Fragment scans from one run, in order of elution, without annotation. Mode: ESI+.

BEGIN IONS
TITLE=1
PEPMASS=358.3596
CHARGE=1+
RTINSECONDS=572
106.1220 8
144.9087 9
297.3167 7
339.3839 100
340.3877 40
END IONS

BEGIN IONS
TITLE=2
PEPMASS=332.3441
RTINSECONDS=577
119.0542 8
251.1898 4
263.8894 4
273.0948 4
275.0145 6
287.3034 11
296.2735 6
313.3221 100
314.1642 7
315.3598 24
END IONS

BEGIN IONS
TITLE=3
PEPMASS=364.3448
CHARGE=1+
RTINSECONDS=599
253.3090 7
254.2833 22
271.3033 20
272.2828 100
290.3002 71
345.3574 16
346.3479 59
END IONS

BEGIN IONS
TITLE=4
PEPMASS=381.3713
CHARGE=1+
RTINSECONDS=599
251.1265 5
309.1682 6
321.2897 7
345.3924 14
346.3935 24
363.4040 49
364.3887 100
END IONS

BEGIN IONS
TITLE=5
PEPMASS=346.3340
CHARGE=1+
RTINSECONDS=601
121.0919 10
149.1104 6
172.2200 5
253.2941 11
272.3402 100
290.3168 18
328.3474 8
END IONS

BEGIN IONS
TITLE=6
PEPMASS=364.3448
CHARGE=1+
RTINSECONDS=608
254.2584 19
271.2797 22
272.2782 100
289.3283 5
290.2587 67
345.3694 14
346.3409 55
END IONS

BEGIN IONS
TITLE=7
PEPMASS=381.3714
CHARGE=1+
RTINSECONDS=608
116.0802 67
157.1826 89
219.0338 71
234.1757 71
279.8510 63
336.3232 69
356.6643 100
END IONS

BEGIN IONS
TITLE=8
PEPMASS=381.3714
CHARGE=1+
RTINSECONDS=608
157.1125 6
257.1447 13
269.2742 6
289.3264 12
295.3078 7
307.2091 7
309.2787 7
321.3523 17
323.3080 7
345.3567 11
346.4237 23
347.1972 6
353.2056 6
364.4047 100
END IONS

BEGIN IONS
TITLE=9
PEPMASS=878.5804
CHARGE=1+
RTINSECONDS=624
527.3473 24
637.4216 41
692.2236 14
693.4392 85
731.4363 91
748.6730 47
749.4547 100
787.5910 20
804.9824 15
805.6035 25
817.9339 16
843.6468 33
860.6154 16
861.4828 27
END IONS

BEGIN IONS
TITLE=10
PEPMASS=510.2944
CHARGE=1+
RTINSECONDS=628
104.1072 18
167.9801 48
449.2416 100
467.2533 5
510.2928 90
END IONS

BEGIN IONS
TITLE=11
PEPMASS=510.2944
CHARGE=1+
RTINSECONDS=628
168.0122 12
449.2638 100
450.2686 5
492.3203 9
493.3893 16
END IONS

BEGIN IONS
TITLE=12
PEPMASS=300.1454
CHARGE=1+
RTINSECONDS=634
77.0014 5
100.0812 7
106.0835 6
163.1658 6
169.1682 8
189.1863 17
218.1468 11
238.2794 13
244.2064 6
254.2889 12
257.2677 14
258.9204 7
282.3494 100
END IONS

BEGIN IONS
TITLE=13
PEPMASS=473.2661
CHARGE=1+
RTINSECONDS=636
201.2544 16
240.2220 21
267.2875 18
316.2578 16
329.3957 53
338.3548 22
357.2153 24
372.1462 13
388.9840 16
391.2206 68
415.3015 54
417.3122 100
455.7849 18
456.4939 47
END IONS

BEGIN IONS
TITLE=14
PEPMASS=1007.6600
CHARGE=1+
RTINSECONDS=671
619.4620 13
722.3342 19
727.4150 14
863.7714 16
865.5340 21
881.7307 16
922.4785 15
925.7056 100
926.4206 15
931.5361 16
946.5335 34
949.4266 27
965.5510 21
971.6926 14
END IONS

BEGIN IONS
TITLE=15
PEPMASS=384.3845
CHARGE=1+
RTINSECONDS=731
107.0882 19
128.0323 17
171.2047 40
178.9385 24
189.1457 29
197.9816 33
220.1558 22
302.3138 50
302.9754 37
324.3890 65
339.3543 24
356.3508 31
367.3546 100
384.3889 80
END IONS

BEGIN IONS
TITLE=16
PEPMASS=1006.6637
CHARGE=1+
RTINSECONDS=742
599.4551 29
653.2822 7
675.3993 16
691.3185 7
708.5597 20
709.3760 50
731.4401 10
747.4861 13
764.6774 34
765.3599 71
803.5106 18
820.1393 20
821.2842 100
877.0775 10
END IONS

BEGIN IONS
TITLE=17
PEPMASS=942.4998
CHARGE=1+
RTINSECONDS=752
366.2120 12
924.8889 14
925.5194 100
END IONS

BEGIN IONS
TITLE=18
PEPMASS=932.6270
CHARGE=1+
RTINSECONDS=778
299.2367 35
444.3792 41
487.2333 63
547.2006 82
577.2470 26
676.1893 32
730.7115 36
767.5829 46
790.4503 33
836.5110 36
872.6035 40
876.0236 78
888.2405 66
932.6296 100
END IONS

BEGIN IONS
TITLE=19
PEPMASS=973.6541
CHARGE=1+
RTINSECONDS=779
554.2680 19
555.3937 100
556.0845 33
617.3310 23
666.3770 19
814.2175 22
829.9156 24
855.4372 21
874.5643 22
889.0263 31
893.4935 28
910.4938 32
913.5811 35
955.5244 27
END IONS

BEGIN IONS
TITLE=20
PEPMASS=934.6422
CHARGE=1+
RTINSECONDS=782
583.4216 11
693.4196 53
747.6568 12
748.6689 64
749.3550 100
805.5438 34
843.6411 30
852.4135 45
861.8167 17
874.4951 17
876.3890 18
899.5980 25
916.4257 14
917.2330 11
END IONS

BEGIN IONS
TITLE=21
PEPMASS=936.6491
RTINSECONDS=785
636.6224 51
637.4279 60
659.3102 99
660.4886 48
693.9324 45
695.2416 100
732.5011 96
750.7198 49
751.5810 90
807.6712 45
851.5407 97
863.6755 59
901.6526 67
919.6830 51
END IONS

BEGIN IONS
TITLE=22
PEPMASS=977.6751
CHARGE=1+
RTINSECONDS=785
461.3179 57
611.3295 38
639.2921 39
685.2310 55
699.3413 51
717.1910 32
731.5195 22
813.7778 23
878.5456 36
886.5818 32
892.3519 27
895.4197 100
920.1072 69
958.9464 53
END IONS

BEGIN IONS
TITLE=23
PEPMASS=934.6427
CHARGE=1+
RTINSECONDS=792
527.3679 9
637.3480 11
675.4487 11
692.3510 12
693.4614 46
731.4658 46
747.9119 23
749.2546 100
787.6959 13
804.7847 12
805.6646 11
843.7764 18
860.3423 7
899.6758 33
END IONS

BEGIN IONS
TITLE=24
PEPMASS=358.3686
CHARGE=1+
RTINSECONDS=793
106.1015 14
145.0034 10
228.1423 4
266.2389 18
268.3291 30
269.2737 9
284.1191 8
298.0938 10
300.3466 4
314.3355 8
340.3777 100
341.3231 6
END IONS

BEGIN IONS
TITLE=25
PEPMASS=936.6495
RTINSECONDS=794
629.5667 13
637.5998 23
659.5201 100
661.4822 26
695.4207 23
732.5510 12
749.4643 13
750.4923 31
751.4070 69
752.2577 13
807.5939 18
845.9138 15
851.6519 21
894.5419 18
END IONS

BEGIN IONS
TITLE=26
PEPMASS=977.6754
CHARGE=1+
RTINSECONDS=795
435.3090 26
717.4954 57
718.6211 26
871.4188 33
879.6899 17
892.7265 26
893.3552 22
904.0531 39
911.7811 17
917.5842 100
918.9317 16
919.8839 59
952.6380 24
960.3635 47
END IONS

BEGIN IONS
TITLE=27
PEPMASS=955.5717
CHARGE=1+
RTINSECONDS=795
460.2536 5
622.3218 4
664.0925 5
677.4632 31
695.3008 6
737.5674 4
784.3506 4
843.5532 5
873.4852 5
887.4870 5
897.5461 8
898.4950 16
899.5005 100
913.8731 10
END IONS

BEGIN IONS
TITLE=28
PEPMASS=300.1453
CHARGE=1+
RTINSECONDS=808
111.1401 6
160.9759 8
200.0439 12
202.0439 6
225.2442 11
226.1664 29
258.9181 11
268.2097 100
271.1654 9
273.3271 11
282.2803 88
283.2452 50
END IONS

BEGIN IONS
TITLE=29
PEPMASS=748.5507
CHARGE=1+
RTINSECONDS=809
184.0474 67
476.4564 35
494.4214 60
504.3867 45
522.4408 100
730.5812 29
END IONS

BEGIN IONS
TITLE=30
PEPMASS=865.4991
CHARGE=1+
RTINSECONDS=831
463.2651 41
509.2499 100
527.2134 4
END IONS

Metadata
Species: Homo sapiens
MS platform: LTQ Orbitrap Velos
Treatment: viral protein orf9c plasmid
Time: 48 h
Material: cells
Strain: HEK293T
Dataset: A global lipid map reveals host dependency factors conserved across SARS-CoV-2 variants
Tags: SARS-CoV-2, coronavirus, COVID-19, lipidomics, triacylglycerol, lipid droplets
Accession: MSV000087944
